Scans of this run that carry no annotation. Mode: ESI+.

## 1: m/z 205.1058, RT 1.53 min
91.059 7, 115.058 23, 116.059 2, 117.062 14, 118.069 96, 119.072 9, 128.055 2, 130.069 18, 131.074 2, 132.086 31, 133.088 2, 142.069 25, 143.077 41, 144.048 3, 144.085 43, 145.089 3, 146.064 100, 147.067 7, 155.066 6, 159.095 15, 162.058 4, 170.064 18, 188.074 15, 189.077 3

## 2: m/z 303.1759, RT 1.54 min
72.088 6, 84.050 10, 84.086 11, 86.102 24, 107.063 11, 108.072 29, 110.029 14, 110.076 12, 120.083 6, 127.056 9, 129.106 13, 130.091 13, 132.106 12, 143.122 11, 144.069 6, 145.101 5, 157.138 12, 159.093 15, 159.117 7, 169.063 8, 175.122 6, 185.086 48, 186.065 6, 186.094 100, 187.093 8, 187.148 6, 189.127 8, 197.114 6, 204.034 13, 206.036 7, 219.048 6, 221.062 64, 222.068 7, 223.059 14, 223.112 16, 227.105 9

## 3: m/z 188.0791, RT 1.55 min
84.086 11, 86.102 7, 91.059 17, 115.059 35, 116.067 4, 117.063 14, 118.070 100, 119.072 5, 128.057 4, 130.089 3, 142.070 27, 143.077 79, 144.047 3, 144.085 26, 145.090 3, 146.065 32, 155.064 7, 170.064 11

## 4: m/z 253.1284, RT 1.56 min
72.084 6, 86.103 7, 120.085 100, 129.105 6, 130.092 6, 148.114 6, 156.075 5, 162.059 10, 166.088 10, 167.098 5, 170.064 5, 175.122 11, 176.113 6, 180.061 5, 207.119 6

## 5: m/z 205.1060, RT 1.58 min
91.059 8, 115.059 20, 116.061 3, 117.062 15, 118.070 100, 119.073 8, 130.070 22, 132.085 32, 133.089 2, 142.069 24, 143.077 53, 144.048 3, 144.084 45, 145.088 3, 146.064 96, 147.067 6, 155.064 5, 159.096 16, 160.080 3, 160.098 2, 162.060 4, 170.064 19, 188.074 15

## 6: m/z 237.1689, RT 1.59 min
72.087 11, 84.087 11, 86.101 4, 91.059 3, 103.060 8, 107.054 100, 108.056 9, 110.076 5, 120.085 88, 121.070 5, 121.090 6, 129.107 4, 130.090 3, 131.052 3, 136.078 4, 141.109 3, 144.088 3, 147.116 5, 149.064 15, 166.090 9, 175.120 4, 190.092 3, 220.138 24

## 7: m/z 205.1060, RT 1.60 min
91.059 9, 115.059 20, 116.057 3, 117.062 13, 118.070 100, 119.073 6, 130.069 19, 131.074 2, 132.085 30, 133.090 3, 142.069 24, 143.077 47, 144.049 4, 144.085 46, 145.087 3, 146.064 95, 147.067 7, 155.064 6, 159.096 16, 160.081 3, 162.059 4, 170.064 15, 188.074 13

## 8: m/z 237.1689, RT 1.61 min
72.086 7, 84.088 5, 103.059 5, 107.053 100, 108.056 8, 110.076 5, 120.086 91, 121.071 4, 129.108 3, 130.087 2, 133.070 3, 147.119 2, 149.064 16, 166.089 11, 220.137 22, 221.138 3

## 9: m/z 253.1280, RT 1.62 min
70.072 3, 84.086 10, 86.105 4, 103.057 9, 107.054 4, 120.085 100, 121.089 5, 130.069 5, 130.097 4, 131.050 5, 136.072 3, 146.067 3, 146.100 4, 158.097 3, 159.116 3, 166.091 11, 175.122 4, 207.116 3

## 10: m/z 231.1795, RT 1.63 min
69.076 13, 70.071 52, 71.075 6, 72.086 30, 84.085 6, 86.101 100, 87.104 6, 110.079 4, 116.075 21, 120.086 7, 121.089 4, 138.095 6, 175.126 6

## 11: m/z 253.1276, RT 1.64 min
84.085 10, 103.058 9, 110.077 12, 120.085 100, 121.089 6, 122.099 4, 129.106 6, 130.089 6, 131.052 4, 133.104 4, 158.099 3, 162.092 4, 166.091 18

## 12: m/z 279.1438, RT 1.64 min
70.071 6, 84.047 3, 84.085 4, 86.102 5, 91.059 16, 100.082 12, 109.069 4, 110.076 4, 116.075 19, 118.074 4, 118.091 10, 119.054 17, 120.083 8, 136.080 100, 137.082 7, 149.027 3, 185.989 6, 193.054 3, 220.032 3

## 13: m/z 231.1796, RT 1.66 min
69.076 6, 70.071 45, 71.074 4, 72.086 56, 86.101 100, 87.104 8, 103.060 4, 116.074 10, 132.106 10

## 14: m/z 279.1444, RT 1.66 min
70.071 4, 84.087 5, 91.060 17, 100.081 12, 107.052 3, 116.075 27, 118.089 9, 119.052 13, 120.085 11, 123.085 6, 129.105 5, 130.068 5, 130.093 5, 136.080 100, 137.084 9, 147.047 5, 149.026 5, 173.062 3, 175.088 4

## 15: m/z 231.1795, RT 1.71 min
69.075 8, 70.071 14, 72.087 46, 86.102 100, 87.105 9, 110.075 4, 116.076 16, 175.124 5

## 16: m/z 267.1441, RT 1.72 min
74.066 11, 103.058 6, 110.075 13, 120.085 100, 121.087 8, 129.108 11, 130.092 9, 136.080 7, 156.086 6, 159.010 5, 159.097 9, 166.090 23, 167.090 5, 176.110 6

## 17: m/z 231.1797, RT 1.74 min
69.075 12, 70.070 12, 72.086 28, 84.086 6, 86.102 100, 87.105 5, 116.075 13, 130.092 7, 132.107 4, 175.126 3

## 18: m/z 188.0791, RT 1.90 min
91.059 17, 115.058 39, 116.066 8, 117.063 18, 118.069 100, 119.072 7, 142.069 26, 143.077 73, 144.084 31, 145.087 3, 146.064 35, 147.068 3, 155.065 6, 170.064 11

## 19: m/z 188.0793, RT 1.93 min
91.059 20, 115.058 41, 116.064 9, 117.064 15, 118.070 100, 119.073 6, 127.059 2, 141.063 2, 142.070 27, 143.077 83, 144.085 31, 146.064 33, 147.069 3, 155.064 9, 170.063 9

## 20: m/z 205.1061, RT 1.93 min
91.059 8, 115.058 19, 116.062 3, 117.062 14, 118.070 100, 119.073 7, 130.070 19, 131.075 3, 132.085 34, 142.069 27, 143.077 49, 144.085 49, 145.088 3, 146.064 100, 147.068 7, 155.065 6, 159.096 17, 160.083 3, 170.064 19, 188.075 15

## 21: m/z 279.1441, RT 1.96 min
70.072 9, 72.088 2, 86.100 3, 91.059 17, 92.066 3, 100.080 9, 107.053 2, 109.069 3, 110.075 2, 116.075 30, 118.071 4, 118.090 7, 119.054 26, 120.085 18, 136.080 100, 137.084 6, 147.050 2, 166.088 4, 175.121 2

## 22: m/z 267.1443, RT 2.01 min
72.086 5, 74.066 5, 110.075 2, 120.085 34, 121.088 3, 122.040 4, 137.064 100, 138.068 8, 151.079 2, 166.091 5, 179.074 6, 250.147 11

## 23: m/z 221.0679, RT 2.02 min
107.065 27, 108.073 78, 120.084 9, 121.069 5, 158.076 7, 159.084 11, 169.070 8, 184.078 7, 185.085 70, 186.095 100, 187.097 9, 221.064 30

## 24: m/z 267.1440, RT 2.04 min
72.087 5, 74.065 7, 120.085 30, 121.090 2, 122.041 3, 137.064 100, 138.068 7, 151.080 3, 166.090 5, 179.075 9, 250.147 13, 251.153 2

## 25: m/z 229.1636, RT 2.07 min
69.075 5, 70.056 4, 70.071 31, 72.087 9, 84.087 9, 86.102 100, 110.074 5, 116.075 99, 117.079 4, 120.081 4, 130.090 5, 175.127 5, 185.172 4

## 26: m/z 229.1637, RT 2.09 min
70.070 39, 72.086 10, 84.086 9, 86.102 83, 116.075 100, 117.079 7, 154.947 5, 158.095 6, 175.123 4

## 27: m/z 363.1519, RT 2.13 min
86.040 17, 86.102 10, 101.076 6, 110.074 6, 113.076 7, 119.086 6, 129.105 9, 132.104 7, 140.076 15, 141.069 8, 143.121 6, 147.119 7, 150.059 7, 154.055 9, 167.112 8, 185.094 9, 187.147 6, 195.003 5, 216.122 6, 260.106 38, 278.116 32, 279.118 7, 304.096 100, 305.100 17

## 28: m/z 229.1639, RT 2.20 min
69.076 10, 70.071 27, 72.086 3, 84.087 8, 86.102 81, 87.105 4, 110.075 4, 116.075 100, 117.080 3

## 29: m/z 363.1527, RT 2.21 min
84.084 3, 86.039 11, 86.102 4, 102.060 2, 110.072 3, 111.058 2, 113.074 6, 132.086 4, 132.106 5, 139.087 2, 140.076 5, 141.071 4, 144.087 3, 148.040 2, 149.028 3, 150.059 6, 167.112 5, 169.101 4, 184.111 7, 185.092 4, 205.101 5, 219.081 3, 223.158 3, 232.113 4, 260.105 28, 261.109 3, 272.165 2, 276.103 4, 278.117 40, 279.120 8, 285.107 2, 304.042 2, 304.097 100, 305.098 14

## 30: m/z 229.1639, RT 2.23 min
69.075 8, 70.071 30, 71.074 3, 72.089 3, 84.086 4, 86.101 67, 87.104 3, 110.076 3, 116.075 100, 117.078 4, 129.109 2

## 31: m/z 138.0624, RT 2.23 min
78.038 31, 79.045 19, 96.050 26, 108.048 9, 122.040 4, 124.044 7, 138.059 100

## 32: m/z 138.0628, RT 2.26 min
78.040 28, 79.046 26, 80.053 4, 94.069 3, 96.049 27, 108.049 12, 110.064 4, 124.043 8, 138.059 100

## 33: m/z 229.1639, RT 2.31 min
69.076 4, 70.071 36, 72.086 35, 84.086 2, 86.102 61, 87.104 3, 116.075 100, 117.078 4, 130.092 2

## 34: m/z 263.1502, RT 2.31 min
70.071 26, 72.087 8, 84.049 26, 86.102 31, 104.058 4, 110.075 6, 120.087 8, 122.042 8, 129.108 7, 130.067 9, 130.089 8, 132.087 9, 132.106 6, 133.092 4, 137.063 100, 138.067 5, 142.055 6, 142.071 16, 143.075 6, 144.085 28, 146.065 8, 152.077 6, 152.112 6, 156.081 8, 159.095 27, 160.097 5, 166.067 5, 169.091 6, 170.063 35, 171.067 8, 179.075 6, 188.075 12, 233.100 5, 239.024 6, 250.144 7, 257.032 5

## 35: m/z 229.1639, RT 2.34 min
69.075 6, 70.071 33, 72.087 35, 84.088 3, 86.102 60, 87.104 2, 116.075 100, 117.078 4, 132.107 2, 149.065 2

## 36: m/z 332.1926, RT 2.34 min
72.087 21, 74.066 7, 84.050 25, 86.102 78, 101.076 7, 102.060 50, 110.075 16, 112.080 8, 123.049 6, 128.075 12, 129.108 9, 130.091 100, 132.089 10, 132.107 45, 136.082 9, 141.069 10, 142.089 9, 144.086 16, 147.117 9, 155.085 21, 156.081 7, 157.102 7, 159.095 30, 162.059 7, 169.139 7, 173.097 29, 175.113 22, 183.082 7, 185.168 22, 187.111 18, 197.132 16, 199.184 8, 216.146 7, 217.120 6, 233.153 9, 243.136 16

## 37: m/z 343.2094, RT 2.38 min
72.087 7, 84.049 7, 84.087 7, 86.102 13, 91.059 11, 110.076 44, 112.056 5, 116.076 23, 117.079 5, 119.053 11, 125.076 12, 129.107 16, 130.090 8, 132.047 7, 132.091 5, 136.080 100, 137.086 9, 141.071 5, 147.115 8, 150.060 10, 156.083 32, 162.059 7, 167.081 6, 171.078 5, 183.116 12, 185.100 5, 193.101 5, 196.064 10, 201.128 12, 213.091 6, 229.161 13, 239.139 24, 285.100 23, 296.202 23, 308.164 5, 309.148 15

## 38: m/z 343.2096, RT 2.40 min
70.070 19, 72.084 8, 84.049 5, 84.086 12, 86.102 12, 91.057 5, 102.062 8, 110.076 36, 116.075 7, 119.055 9, 120.087 6, 125.077 7, 129.105 10, 130.090 10, 132.048 5, 136.080 100, 137.082 9, 138.097 5, 147.117 4, 156.082 14, 162.058 7, 165.058 9, 167.083 5, 171.082 5, 183.117 10, 196.064 9, 199.115 5, 201.127 8, 229.157 13, 231.101 8, 239.141 16, 267.137 8, 284.137 6, 285.104 12, 296.200 14, 309.151 10

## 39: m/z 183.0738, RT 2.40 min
81.075 7, 91.059 21, 95.054 6, 97.975 13, 107.052 7, 109.069 9, 113.968 13, 119.054 15, 123.048 100, 136.079 5, 136.957 8, 137.064 98, 165.056 7

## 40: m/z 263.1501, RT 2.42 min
70.071 10, 72.086 5, 84.086 2, 86.102 14, 103.060 2, 110.074 2, 120.085 4, 122.040 4, 129.106 3, 130.070 4, 132.085 13, 136.078 2, 137.064 100, 142.071 7, 144.085 11, 146.063 2, 151.078 3, 159.097 24, 160.081 2, 170.064 15, 179.075 6, 188.074 3, 203.086 2, 239.024 4, 250.148 7

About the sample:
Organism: Mus musculus
Instrument: impact
Sample: method: LC-MS C18 positive ESI, maXis Impact; infection phase: post; extract: 50% methanol; time: day 14 post-infection; treatment: uninfected control; material: feces; health: healthy; latitude and longitude as deposited: 32.84 N, 117.26 W
